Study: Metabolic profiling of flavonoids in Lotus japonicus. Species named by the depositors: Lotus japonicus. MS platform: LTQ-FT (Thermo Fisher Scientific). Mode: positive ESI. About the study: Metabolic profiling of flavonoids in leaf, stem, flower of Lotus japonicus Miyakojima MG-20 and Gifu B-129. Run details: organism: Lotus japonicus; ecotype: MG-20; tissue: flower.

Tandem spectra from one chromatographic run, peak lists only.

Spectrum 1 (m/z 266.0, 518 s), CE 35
(249.1 | 100); (247.1 | 2)

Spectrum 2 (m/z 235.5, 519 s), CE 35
(218.1 | 4); (217.1 | 3); (215.2 | 4); (214.1 | 3); (195.0 | 4);
(87.1 | 5); (86.0 | 100)

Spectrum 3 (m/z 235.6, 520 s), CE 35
(218.2 | 4); (217.1 | 3); (215.1 | 3); (195.1 | 2); (87.2 | 6);
(86.0 | 100)

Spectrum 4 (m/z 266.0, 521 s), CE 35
(249.0 | 100); (219.1 | 2)

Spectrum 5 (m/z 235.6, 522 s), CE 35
(218.1 | 4); (215.0 | 2); (214.1 | 3); (195.1 | 2); (163.1 | 2);
(87.1 | 5); (86.0 | 100)

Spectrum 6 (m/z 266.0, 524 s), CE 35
(249.0 | 100)

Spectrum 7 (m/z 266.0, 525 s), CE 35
(249.0 | 100)

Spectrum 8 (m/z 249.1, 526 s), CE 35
(231.0 | 3); (175.0 | 6); (174.0 | 5); (173.0 | 100); (117.1 | 10);
(114.9 | 30); (101.1 | 6)

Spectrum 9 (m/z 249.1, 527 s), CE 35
(231.1 | 4); (175.0 | 5); (174.1 | 4); (173.0 | 100); (117.0 | 14);
(114.9 | 32); (101.0 | 5)

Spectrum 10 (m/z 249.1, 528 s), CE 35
(231.0 | 6); (175.2 | 7); (174.3 | 5); (173.0 | 100); (117.1 | 13);
(115.0 | 33); (101.0 | 7)

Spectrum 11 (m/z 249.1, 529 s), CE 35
(231.0 | 6); (175.1 | 6); (174.0 | 5); (173.0 | 100); (117.1 | 13);
(115.0 | 31); (101.0 | 6)

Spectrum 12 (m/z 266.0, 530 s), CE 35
(249.0 | 100)

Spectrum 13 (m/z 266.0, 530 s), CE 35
(249.0 | 100); (218.9 | 2)

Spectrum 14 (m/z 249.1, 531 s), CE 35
(231.2 | 4); (175.2 | 5); (174.4 | 4); (173.0 | 100); (117.0 | 13);
(115.0 | 28); (101.1 | 6)

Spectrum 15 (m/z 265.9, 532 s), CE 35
(249.2 | 100); (248.6 | 11); (219.1 | 2); (133.1 | 3)

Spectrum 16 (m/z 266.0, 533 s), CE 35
(249.1 | 100)

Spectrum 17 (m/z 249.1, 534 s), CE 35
(231.2 | 4); (175.1 | 8); (174.1 | 4); (173.0 | 100); (117.1 | 12);
(115.1 | 30); (101.0 | 4)

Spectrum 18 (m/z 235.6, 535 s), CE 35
(219.2 | 2); (218.0 | 3); (217.0 | 3); (215.0 | 2); (214.1 | 2);
(194.9 | 3); (163.0 | 2); (87.1 | 6); (86.0 | 100)

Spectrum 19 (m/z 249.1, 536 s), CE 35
(231.1 | 4); (175.0 | 5); (174.0 | 4); (173.0 | 100); (117.0 | 12);
(115.0 | 30); (101.0 | 5)

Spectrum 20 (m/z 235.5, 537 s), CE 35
(226.3 | 3); (218.1 | 3); (216.1 | 2); (215.2 | 3); (195.0 | 4);
(189.1 | 2); (179.2 | 2); (87.0 | 4); (86.1 | 100)

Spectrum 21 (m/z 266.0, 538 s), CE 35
(249.0 | 100)

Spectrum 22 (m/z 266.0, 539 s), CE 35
(249.0 | 100)

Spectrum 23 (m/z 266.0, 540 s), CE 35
(249.2 | 100); (248.6 | 14); (133.1 | 2)

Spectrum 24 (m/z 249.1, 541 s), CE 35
(231.0 | 5); (175.1 | 6); (174.2 | 4); (173.0 | 100); (117.2 | 8);
(116.5 | 5); (115.0 | 33); (101.0 | 5)

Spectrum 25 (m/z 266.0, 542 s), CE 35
(249.0 | 100)

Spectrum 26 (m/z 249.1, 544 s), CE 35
(231.2 | 6); (175.1 | 8); (174.0 | 4); (173.0 | 100); (117.2 | 11);
(116.5 | 4); (115.1 | 35); (101.1 | 6)

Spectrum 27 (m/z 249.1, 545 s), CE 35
(231.0 | 5); (175.0 | 6); (174.1 | 5); (173.0 | 100); (133.1 | 3);
(117.0 | 9); (116.2 | 3); (115.0 | 33); (101.1 | 5)

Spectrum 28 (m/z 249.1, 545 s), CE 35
(231.1 | 7); (230.3 | 2); (175.1 | 6); (174.0 | 3); (173.0 | 100);
(117.1 | 13); (115.1 | 34); (101.0 | 4)

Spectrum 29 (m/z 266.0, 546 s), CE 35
(249.0 | 100)

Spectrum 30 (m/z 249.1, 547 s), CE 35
(231.1 | 5); (175.0 | 6); (174.1 | 2); (173.0 | 100); (117.1 | 11);
(114.9 | 33); (101.1 | 6)

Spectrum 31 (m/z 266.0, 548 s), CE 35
(249.0 | 100)

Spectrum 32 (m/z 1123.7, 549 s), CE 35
(1107.7 | 5); (1106.6 | 16); (1105.6 | 23); (1096.7 | 2); (1095.7 | 3);
(1067.7 | 19); (1066.6 | 61); (1065.6 | 100); (1038.7 | 2); (1037.6 | 4);
(995.6 | 4); (994.6 | 7); (863.5 | 3)

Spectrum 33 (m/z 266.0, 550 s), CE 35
(249.1 | 100)

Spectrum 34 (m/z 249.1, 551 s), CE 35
(231.0 | 5); (175.0 | 9); (174.0 | 4); (173.0 | 100); (117.0 | 12);
(114.9 | 30); (101.1 | 5)

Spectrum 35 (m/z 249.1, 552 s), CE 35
(231.1 | 5); (230.4 | 2); (175.0 | 6); (174.3 | 4); (173.0 | 100);
(133.1 | 2); (117.1 | 10); (115.0 | 32); (101.0 | 6)

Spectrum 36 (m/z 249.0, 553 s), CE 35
(231.2 | 4); (230.5 | 5); (175.0 | 6); (174.4 | 3); (173.0 | 100);
(133.1 | 2); (117.1 | 11); (116.4 | 2); (115.0 | 32); (100.9 | 6)

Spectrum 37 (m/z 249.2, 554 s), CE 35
(231.1 | 4); (175.1 | 7); (174.1 | 6); (173.0 | 100); (117.0 | 13);
(115.0 | 32); (101.1 | 5)

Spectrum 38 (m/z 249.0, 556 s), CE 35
(231.2 | 5); (230.4 | 2); (175.0 | 7); (174.3 | 3); (173.0 | 100);
(117.0 | 13); (115.0 | 33); (101.1 | 6)

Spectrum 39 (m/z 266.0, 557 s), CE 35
(249.0 | 100)

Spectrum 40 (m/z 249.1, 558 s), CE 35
(231.1 | 5); (175.0 | 7); (174.0 | 4); (173.0 | 100); (117.1 | 11);
(115.0 | 31); (101.0 | 6)

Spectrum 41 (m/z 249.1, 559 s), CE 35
(231.1 | 5); (175.0 | 7); (174.1 | 4); (173.0 | 100); (133.1 | 2);
(117.0 | 10); (115.0 | 32); (101.1 | 6)

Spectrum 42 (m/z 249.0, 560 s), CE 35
(231.1 | 4); (175.0 | 7); (174.0 | 2); (173.0 | 100); (117.1 | 11);
(115.0 | 30); (101.0 | 5)

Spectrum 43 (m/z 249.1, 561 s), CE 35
(231.1 | 6); (230.3 | 2); (175.0 | 5); (174.1 | 3); (173.0 | 100);
(133.2 | 2); (117.1 | 12); (115.0 | 28); (101.1 | 4)

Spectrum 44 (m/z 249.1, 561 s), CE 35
(230.9 | 6); (175.1 | 5); (174.2 | 3); (173.1 | 100); (133.0 | 2);
(117.1 | 9); (116.4 | 2); (114.9 | 28); (101.1 | 5)

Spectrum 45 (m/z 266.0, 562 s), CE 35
(249.0 | 100); (247.1 | 3); (219.1 | 2)

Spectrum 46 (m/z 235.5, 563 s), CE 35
(218.1 | 3); (217.1 | 3); (215.1 | 2); (214.1 | 4); (195.1 | 4);
(179.1 | 2); (87.1 | 5); (86.0 | 100)

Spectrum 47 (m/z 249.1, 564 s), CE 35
(231.1 | 5); (175.1 | 5); (174.0 | 5); (173.0 | 100); (117.1 | 11);
(115.0 | 34); (101.0 | 5)

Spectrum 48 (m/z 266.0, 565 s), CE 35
(249.0 | 100); (218.9 | 2)

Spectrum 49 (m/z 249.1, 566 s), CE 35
(231.1 | 6); (175.1 | 7); (174.1 | 5); (173.0 | 100); (117.1 | 11);
(115.0 | 31); (101.1 | 5)

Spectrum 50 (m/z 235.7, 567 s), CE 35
(218.1 | 3); (217.1 | 3); (215.2 | 3); (214.3 | 2); (194.9 | 3);
(189.0 | 2); (179.1 | 2); (87.1 | 6); (86.0 | 100)

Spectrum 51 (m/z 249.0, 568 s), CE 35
(231.0 | 5); (175.1 | 7); (174.3 | 3); (173.0 | 100); (117.1 | 11);
(115.0 | 33); (101.0 | 5)

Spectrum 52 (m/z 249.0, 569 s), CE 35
(231.1 | 5); (175.0 | 7); (173.9 | 2); (173.0 | 100); (117.0 | 13);
(115.0 | 35); (101.1 | 5)

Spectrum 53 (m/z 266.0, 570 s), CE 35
(249.0 | 100); (247.1 | 3); (218.9 | 3); (175.1 | 2)

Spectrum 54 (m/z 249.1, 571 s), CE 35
(231.0 | 7); (230.2 | 2); (175.0 | 7); (174.0 | 5); (173.0 | 100);
(117.0 | 12); (116.2 | 3); (115.0 | 35); (101.0 | 5)

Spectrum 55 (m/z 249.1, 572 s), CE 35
(231.0 | 5); (175.1 | 7); (174.0 | 3); (173.0 | 100); (133.1 | 3);
(117.1 | 13); (114.9 | 29); (101.1 | 5)

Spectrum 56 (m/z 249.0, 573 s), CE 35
(230.9 | 6); (175.1 | 6); (174.3 | 4); (173.0 | 100); (117.0 | 11);
(115.1 | 30); (100.9 | 5)

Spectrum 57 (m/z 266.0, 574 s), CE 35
(249.0 | 100); (247.1 | 2)

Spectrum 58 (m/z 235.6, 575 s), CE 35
(218.1 | 4); (217.1 | 7); (216.2 | 2); (215.0 | 3); (214.0 | 2);
(195.0 | 4); (87.1 | 6); (86.0 | 100)

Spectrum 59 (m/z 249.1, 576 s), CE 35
(231.1 | 6); (175.0 | 7); (174.0 | 5); (173.0 | 100); (117.1 | 10);
(116.1 | 2); (115.0 | 31); (101.1 | 7)

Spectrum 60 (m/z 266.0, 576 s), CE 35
(249.1 | 100)

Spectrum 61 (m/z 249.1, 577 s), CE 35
(231.2 | 5); (175.0 | 7); (174.0 | 5); (173.0 | 100); (117.0 | 13);
(115.0 | 32); (101.1 | 7)

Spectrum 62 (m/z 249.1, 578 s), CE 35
(231.1 | 3); (175.0 | 5); (174.2 | 3); (173.0 | 100); (117.1 | 12);
(115.0 | 29); (101.0 | 5)

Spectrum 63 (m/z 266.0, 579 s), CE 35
(249.0 | 100)
